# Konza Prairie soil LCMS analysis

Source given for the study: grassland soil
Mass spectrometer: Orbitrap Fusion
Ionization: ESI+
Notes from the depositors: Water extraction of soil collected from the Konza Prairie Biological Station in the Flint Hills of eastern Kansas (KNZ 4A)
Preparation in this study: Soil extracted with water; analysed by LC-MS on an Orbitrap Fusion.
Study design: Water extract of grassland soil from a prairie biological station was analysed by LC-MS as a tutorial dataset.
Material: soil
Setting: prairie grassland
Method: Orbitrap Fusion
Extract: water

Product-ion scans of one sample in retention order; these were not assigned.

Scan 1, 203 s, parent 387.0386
Abundant (30-100%): 273.916 / 340.908 / 358.994 | Less abundant (5-30%): 203.910 / 204.868 / 214.826 / 222.008 / 228.773 / 232.883 / 246.222 / 246.961 / 249.185 / 255.237 / 256.063 / 264.849 / 268.030 / 272.103 / 273.163 / 276.965 / 292.068 / 293.068 / 295.185 / 297.719 / 300.119 / 304.138 / 310.985 / 313.940 / 316.988 / 320.317 / 321.230 / 322.051 / 332.929 / 335.163 / 355.032 / 357.996 / 369.088

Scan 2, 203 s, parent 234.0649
Abundant (30-100%): 102.889 / 121.002 / 141.999 / 159.985 / 169.997 / 188.041 / 188.937 / 206.016 | Less abundant (5-30%): 56.933 / 84.984 / 86.106 / 138.965 / 140.026 / 146.997 / 157.909 / 159.209 / 170.920 / 206.981 / 215.979 / 223.933 | Low abundance (0-5%): 134.896 / 144.050 / 160.911 / 197.972

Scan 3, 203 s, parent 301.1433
Abundant (30-100%): 86.003 / 104.043 / 170.062 / 179.109 / 183.964 / 187.967 / 188.962 / 205.970 | Less abundant (5-30%): 118.145 / 132.076 / 141.961 / 157.938 / 158.815 / 159.995 / 162.898 / 170.944 / 172.995 / 186.891 / 194.942 / 206.922 / 214.905 / 216.203 / 221.061 / 222.123 / 224.095 / 226.152 / 227.957 / 244.804 / 254.971 / 256.113 / 257.187 / 262.114 / 272.031 / 273.155 / 284.123 / 289.950

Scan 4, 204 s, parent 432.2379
Abundant (30-100%): 301.093 / 318.957 | Less abundant (5-30%): 205.979 / 284.096 / 300.048 / 302.016 / 320.033 | Low abundance (0-5%): 187.999 / 283.113 / 317.715

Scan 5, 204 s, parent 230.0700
Abundant (30-100%): 98.869 / 159.882 / 188.935 / 205.906 | Less abundant (5-30%): 85.992 / 101.069 / 104.065 / 131.156 / 139.898 / 141.974 / 149.068 / 152.942 / 157.882 / 159.010 / 165.846 / 170.059 / 171.052 / 176.962 / 184.083 / 188.098 / 206.880 | Low abundance (0-5%): 94.997 / 107.066 / 110.953 / 147.110 / 148.135 / 172.175 / 178.168 / 211.969 / 224.106

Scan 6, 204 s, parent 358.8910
Abundant (30-100%): 200.884 / 214.915 / 232.959 / 246.875 / 302.338 | Less abundant (5-30%): 85.881 / 116.856 / 172.838 / 203.008 / 204.839 / 207.117 / 215.957 / 216.873 / 227.107 / 232.124 / 243.220 / 245.798 / 248.964 / 265.706 / 271.090 / 272.149 / 272.805 / 274.899 / 279.089 / 283.773 / 285.152 / 289.317 / 295.241 / 298.740 / 300.009 / 305.343 / 312.733 / 317.948 / 321.031 / 330.826 / 340.996

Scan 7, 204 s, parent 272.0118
Abundant (30-100%): 82.921 / 135.082 / 172.917 / 183.918 / 184.901 / 186.929 / 187.903 / 205.019 / 206.137 / 206.931 / 213.035 / 215.966 / 219.131 | Less abundant (5-30%): 68.922 / 70.940 / 81.012 / 84.958 / 96.954 / 104.102 / 109.084 / 132.904 / 138.879 / 148.989 / 158.834 / 160.058 / 168.915 / 173.907 / 180.988 / 186.076 / 189.802 / 191.108 / 192.000 / 194.956 / 201.026 / 232.828 / 234.206

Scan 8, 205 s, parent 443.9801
Abundant (30-100%): 299.921 / 312.704 / 313.966 / 317.860 / 331.873 | Less abundant (5-30%): 128.909 / 186.888 / 201.040 / 204.864 / 218.745 / 232.939 / 286.072 / 287.110 / 291.189 / 298.006 / 302.053 / 315.878 / 321.310 / 326.826 / 328.019 / 330.779 / 333.393 / 335.991 / 339.107 / 340.235 / 346.743 / 350.275 / 353.824 / 356.264 / 358.206 / 369.364 / 371.947 / 397.946 / 405.812 | Low abundance (0-5%): 71.036 / 272.753

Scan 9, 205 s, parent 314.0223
Abundant (30-100%): 90.923 / 91.983 / 148.974 / 149.854 / 200.993 / 202.036 / 205.040 / 218.973 | Less abundant (5-30%): 85.948 / 98.990 / 116.922 / 132.091 / 187.908 / 199.250 / 205.938 / 212.842 / 220.105 / 222.283 / 223.036 / 225.996 / 228.221 / 228.839 / 231.198 / 234.096 / 236.134 / 237.125 / 242.976 / 251.070 / 255.098 / 257.888 / 270.023 / 281.281 / 282.107 / 285.901 / 295.961 / 300.123

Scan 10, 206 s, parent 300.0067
Abundant (30-100%): 188.026 / 204.851 | Less abundant (5-30%): 84.938 / 128.928 / 135.089 / 142.181 / 143.842 / 146.905 / 159.951 / 160.994 / 161.980 / 175.853 / 176.842 / 186.938 / 202.071 / 203.110 / 204.104 / 205.959 / 207.026 / 214.962 / 220.037 / 247.279 / 268.043 | Low abundance (0-5%): 142.924 / 158.919 / 179.116 / 227.875 / 271.873 / 273.859 / 281.948

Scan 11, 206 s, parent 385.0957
Abundant (30-100%): 218.859 / 228.897 / 232.897 / 246.911 / 271.877 / 273.096 / 289.790 / 290.707 | Less abundant (5-30%): 186.789 / 204.853 / 206.002 / 214.922 / 232.207 / 243.202 / 251.034 / 262.069 / 262.878 / 264.837 / 270.149 / 283.106 / 291.352 / 295.179 / 297.120 / 299.007 / 299.943 / 300.704 / 307.747 / 313.879 / 320.066 / 321.053 / 331.049 / 346.866 / 347.993 / 353.028 / 370.822 / 374.844

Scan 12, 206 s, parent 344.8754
Abundant (30-100%): 186.880 / 204.855 / 206.101 / 214.098 / 214.897 / 228.134 / 232.939 / 242.276 / 263.300 / 272.083 / 284.828 / 302.866 | Less abundant (5-30%): 162.023 / 176.878 / 201.050 / 204.011 / 207.110 / 209.896 / 212.954 / 215.973 / 218.838 / 229.862 / 235.227 / 237.028 / 239.856 / 254.756 / 262.298 / 265.231 / 269.295 / 279.318 / 285.823 / 286.880 / 293.002 / 313.089 / 320.815 / 327.872

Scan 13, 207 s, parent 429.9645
Abundant (30-100%): 299.892 / 317.860 | Less abundant (5-30%): 186.931 / 204.831 / 246.753 / 268.025 / 273.099 / 281.879 / 283.955 / 287.134 / 287.854 / 289.020 / 298.122 / 300.827 / 302.023 / 307.729 / 314.074 / 316.137 / 317.013 / 319.074 / 326.015 / 331.779 / 335.691 / 339.012 / 341.908 / 343.908 / 347.037 / 348.220 / 349.812 / 353.977 / 358.710 / 371.985 / 385.819 / 397.928 / 402.072 / 403.190

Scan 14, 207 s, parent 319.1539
Abundant (30-100%): 206.004 / 301.079 | Less abundant (5-30%): 141.954 / 157.968 / 159.969 / 170.037 / 170.967 / 187.144 / 188.031 / 188.945 / 203.919 / 204.884 / 207.070 / 223.909 / 272.985 / 284.035 | Low abundance (0-5%): 208.044 / 283.130 / 302.081

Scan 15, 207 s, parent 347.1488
Abundant (30-100%): 206.015 / 216.001 / 301.062 / 319.025 | Less abundant (5-30%): 170.069 / 171.028 / 187.061 / 187.964 / 188.952 / 214.914 / 216.956 / 218.920 / 223.223 / 223.954 / 232.794 / 233.936 / 272.054 / 273.105 / 284.109 / 285.136 / 301.949 | Low abundance (0-5%): 204.205 / 207.154 / 208.159 / 283.113 / 287.052 / 302.879 / 320.179

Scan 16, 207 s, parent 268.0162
Abundant (30-100%): 128.867 / 146.861 / 161.897 / 188.042 / 204.080 / 205.972 / 208.081 | Less abundant (5-30%): 85.988 / 102.941 / 120.939 / 139.989 / 142.151 / 143.970 / 157.890 / 163.062 / 169.957 / 177.011 / 177.999 / 179.051 / 180.014 / 180.999 / 186.124 / 189.032 / 189.892 / 191.046 / 191.983 / 195.170 / 204.877 / 207.125 / 217.866 / 221.932 / 223.897 / 232.007 / 236.891 / 240.080 / 250.099

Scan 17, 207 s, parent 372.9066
Abundant (30-100%): 354.958 / 372.903 | Less abundant (5-30%): 215.039 / 218.892 / 228.910 / 232.919 / 241.788 / 242.891 / 244.725 / 246.818 / 252.210 / 260.006 / 260.882 / 263.929 / 265.024 / 274.012 / 275.107 / 276.059 / 278.935 / 285.166 / 286.907 / 290.255 / 291.314 / 300.123 / 309.071 / 313.014 / 318.066 / 327.950 / 355.854 | Low abundance (0-5%): 272.065 / 276.878 / 284.005 / 287.882 / 328.775 / 337.075 / 342.355

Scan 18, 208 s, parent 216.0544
Abundant (30-100%): 84.917 / 141.950 / 159.883 / 169.831 / 206.138 | Less abundant (5-30%): 85.961 / 102.974 / 123.958 / 125.970 / 139.885 / 152.993 / 157.938 / 159.132 / 170.820 / 187.886 / 188.960 | Low abundance (0-5%): 84.105 / 133.942 / 143.933

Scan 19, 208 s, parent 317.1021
Abundant (30-100%): 185.993 / 203.959 | Less abundant (5-30%): 139.971 / 157.898 / 167.992 / 221.964 / 252.947 | Low abundance (0-5%): 204.972 / 207.053 / 271.057 / 272.028 / 298.982

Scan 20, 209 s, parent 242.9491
Abundant (30-100%): 86.050 / 104.045 / 132.135 / 184.119 / 206.035 / 206.973 | Less abundant (5-30%): 56.910 / 82.907 / 95.121 / 98.902 / 109.017 / 110.935 / 116.901 / 118.089 / 119.039 / 132.941 / 134.991 / 140.135 / 143.137 / 151.066 / 160.108 / 160.962 / 165.204 / 170.927 / 178.883 / 189.073 / 190.124 / 196.987 / 198.866 / 201.063 / 207.927 / 212.183 / 215.012 / 224.006 / 224.967 / 231.903

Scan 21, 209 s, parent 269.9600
Abundant (30-100%): 84.895 / 170.096 / 172.160 / 187.936 / 190.113 / 205.964 / 209.927 / 213.084 / 225.822 | Less abundant (5-30%): 68.936 / 86.025 / 98.922 / 120.937 / 143.154 / 149.047 / 163.039 / 174.900 / 176.998 / 189.051 / 192.149 / 193.137 / 195.169 / 197.013 / 206.901 / 208.032 / 209.006 / 218.972 / 220.157 / 222.139 / 223.141 / 228.950 / 233.890 / 237.928 / 241.869 / 251.910 / 259.821

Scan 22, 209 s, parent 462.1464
Abundant (30-100%): 299.990 / 317.860 / 340.961 / 358.903 | Less abundant (5-30%): 72.937 / 90.941 / 148.900 / 166.969 / 225.041 / 313.984 / 318.938 / 319.949 / 331.889 / 356.050 / 371.873 / 373.909 / 385.900 | Low abundance (0-5%): 222.994 / 325.097

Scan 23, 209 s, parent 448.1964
Abundant (30-100%): 203.997 / 317.053 | Less abundant (5-30%): 185.983 / 221.938 / 272.017 / 299.026 / 299.949 / 317.930

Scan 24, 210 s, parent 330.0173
Abundant (30-100%): 90.913 / 148.907 / 222.975 / 225.054 / 269.998 / 283.979 / 287.852 / 302.011 | Less abundant (5-30%): 184.033 / 198.784 / 204.978 / 206.017 / 207.084 / 208.027 / 214.256 / 216.169 / 216.872 / 218.785 / 226.109 / 227.091 / 234.092 / 236.079 / 240.056 / 242.977 / 253.905 / 255.066 / 255.875 / 259.971 / 264.203 / 276.782 / 289.217 / 290.118 / 297.792 / 305.904 / 316.100 / 319.929

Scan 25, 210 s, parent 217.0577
Abundant (30-100%): 56.894 / 70.020 / 86.005 / 103.014 / 120.938 / 141.962 / 143.047 / 152.933 / 155.028 / 158.925 / 159.979 / 160.986 / 171.103 / 172.891 / 185.981 / 189.008 / 190.063 / 206.778 | Less abundant (5-30%): 82.938 / 100.905 / 102.061 / 111.125 / 116.882 / 119.051 / 123.111 / 124.938 / 126.970 / 128.991 / 134.920 / 144.952 / 157.935 / 161.866 / 170.120 / 171.867 / 174.957 / 198.985

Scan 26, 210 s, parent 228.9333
Abundant (30-100%): 98.939 / 104.083 / 116.991 / 134.910 / 141.030 / 141.999 / 143.086 / 154.920 / 172.832 / 184.005 | Less abundant (5-30%): 81.055 / 85.966 / 95.038 / 97.058 / 97.878 / 105.065 / 108.993 / 113.012 / 115.041 / 118.893 / 159.019 / 165.047 / 169.885 / 175.165 / 182.911 / 190.934 / 196.906 / 200.886 / 202.767 / 204.902 / 206.138 / 207.098 / 211.116 / 212.067 / 213.005 / 214.162

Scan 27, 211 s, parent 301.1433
Abundant (30-100%): 188.013 / 206.029 / 254.992 | Less abundant (5-30%): 85.965 / 142.002 / 159.971 / 169.980 / 171.950 / 178.950 / 184.009 / 187.154 / 188.997 / 205.136 / 206.976 / 207.993 / 209.035 / 211.129 / 213.996 / 214.813 / 227.079 / 229.068 / 237.026 / 238.000 / 239.165 / 255.981 / 272.874 | Low abundance (0-5%): 132.027 / 158.972 / 190.928 / 223.939 / 224.999 / 244.056 / 273.917

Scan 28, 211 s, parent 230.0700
Abundant (30-100%): 98.860 / 134.907 / 142.026 / 183.989 | Less abundant (5-30%): 69.054 / 84.975 / 86.028 / 133.844 / 149.054 / 159.135 / 159.988 / 165.977 / 169.940 / 174.061 / 184.951 / 188.223 / 189.024 / 193.855 / 194.938 / 202.003 / 205.961 | Low abundance (0-5%): 83.980 / 107.061 / 121.054 / 140.013 / 152.952 / 167.163 / 171.050 / 186.053

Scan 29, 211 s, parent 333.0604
Abundant (30-100%): 185.986 / 203.914 | Less abundant (5-30%): 140.050 / 157.907 / 205.183 / 206.046 / 221.824 / 301.073 / 318.911 | Low abundance (0-5%): 188.028 / 314.918

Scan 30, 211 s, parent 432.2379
Abundant (30-100%): 301.132 / 319.016 | Less abundant (5-30%): 188.022 / 206.035 / 255.076 / 284.022 | Low abundance (0-5%): 287.727 / 320.289

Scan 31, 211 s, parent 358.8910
Abundant (30-100%): 86.106 / 179.947 / 201.018 / 202.848 / 205.048 / 206.078 / 215.178 / 218.797 / 228.944 / 241.778 / 244.897 / 246.806 / 251.114 / 254.863 / 257.902 / 264.707 / 271.255 / 272.046 / 284.239 / 284.962 / 288.105 / 299.879 / 304.717 / 312.164 / 313.181 / 314.119 / 330.775 / 340.990 / 355.024 | Less abundant (5-30%): 199.836 / 232.747 / 242.765 / 243.858 / 272.724 / 287.001 / 290.005

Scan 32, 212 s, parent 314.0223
Abundant (30-100%): 91.007 / 92.048 / 149.084 / 149.985 / 219.059 | Less abundant (5-30%): 85.990 / 158.997 / 182.180 / 187.952 / 190.863 / 199.042 / 202.093 / 205.144 / 205.989 / 213.858 / 214.978 / 221.147 / 222.221 / 222.934 / 224.089 / 225.152 / 232.836 / 238.820 / 240.970 / 242.004 / 247.025 / 249.058 / 251.005 / 262.808 / 264.255 / 268.205 / 275.751 / 276.788 / 282.162 / 296.004 / 314.021

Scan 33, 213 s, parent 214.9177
Abundant (30-100%): 84.909 / 103.954 / 176.876 / 184.065 | Less abundant (5-30%): 67.048 / 74.086 / 83.024 / 92.928 / 94.946 / 104.945 / 123.134 / 132.985 / 141.093 / 154.980 / 169.006 / 169.879 / 172.897 / 182.955 / 190.869 / 197.123 | Low abundance (0-5%): 57.041 / 102.909 / 120.879 / 164.899 / 205.186

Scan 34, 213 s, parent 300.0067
Abundant (30-100%): 186.845 / 187.930 / 204.973 / 206.207 / 271.959 | Less abundant (5-30%): 68.908 / 86.056 / 128.831 / 158.906 / 162.053 / 172.924 / 190.927 / 198.169 / 202.017 / 204.004 / 206.949 / 209.088 / 214.032 / 214.955 / 215.927 / 218.840 / 220.950 / 222.021 / 223.004 / 230.013 / 233.173 / 235.774 / 239.005 / 242.965 / 247.021 / 254.069 / 255.925 / 260.976 / 267.967 / 285.876 / 289.949

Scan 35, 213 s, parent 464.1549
Abundant (30-100%): 203.881 / 315.037 / 332.960 | Less abundant (5-30%): 185.922 / 221.928 / 296.970 | Low abundance (0-5%): 317.022 / 360.967

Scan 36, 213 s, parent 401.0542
Abundant (30-100%): 355.021 / 372.848 | Less abundant (5-30%): 85.958 / 132.056 / 259.774 / 287.881 / 306.212 / 390.882

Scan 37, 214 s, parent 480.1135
Abundant (30-100%): 203.895 / 315.017 / 332.990 | Less abundant (5-30%): 185.939 / 221.932 / 296.986 / 299.964 / 314.273 / 315.953 / 317.896 | Low abundance (0-5%): 332.040

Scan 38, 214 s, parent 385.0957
Abundant (30-100%): 271.948 / 289.856 / 319.871 / 356.896 / 374.979 | Less abundant (5-30%): 86.000 / 132.099 / 204.860 / 206.035 / 214.947 / 232.085 / 232.818 / 235.231 / 243.768 / 246.920 / 249.940 / 256.896 / 262.051 / 265.824 / 269.771 / 270.837 / 272.845 / 287.993 / 290.832 / 298.834 / 299.848 / 307.333 / 313.753 / 320.928 / 326.014 / 327.799 / 338.837 / 346.027 / 346.988 / 355.043 / 372.096

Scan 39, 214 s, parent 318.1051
Abundant (30-100%): 186.883 / 204.037 / 204.899 | Less abundant (5-30%): 140.017 / 157.905 / 158.841 / 185.962 / 205.989 / 207.171 / 208.077 / 222.014 / 222.924 / 242.951 / 253.956 / 255.952 / 271.927 / 273.048 / 286.037 / 289.821 / 299.998 | Low abundance (0-5%): 85.976 / 140.864 / 141.902 / 223.978 / 260.954 / 273.922

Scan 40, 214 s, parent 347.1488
Abundant (30-100%): 205.955 / 216.028 / 301.095 / 318.986 | Less abundant (5-30%): 84.887 / 170.011 / 170.971 / 188.010 / 188.965 / 207.131 / 223.924 / 233.980 / 284.072 | Low abundance (0-5%): 102.871 / 233.179 / 273.091 / 301.995
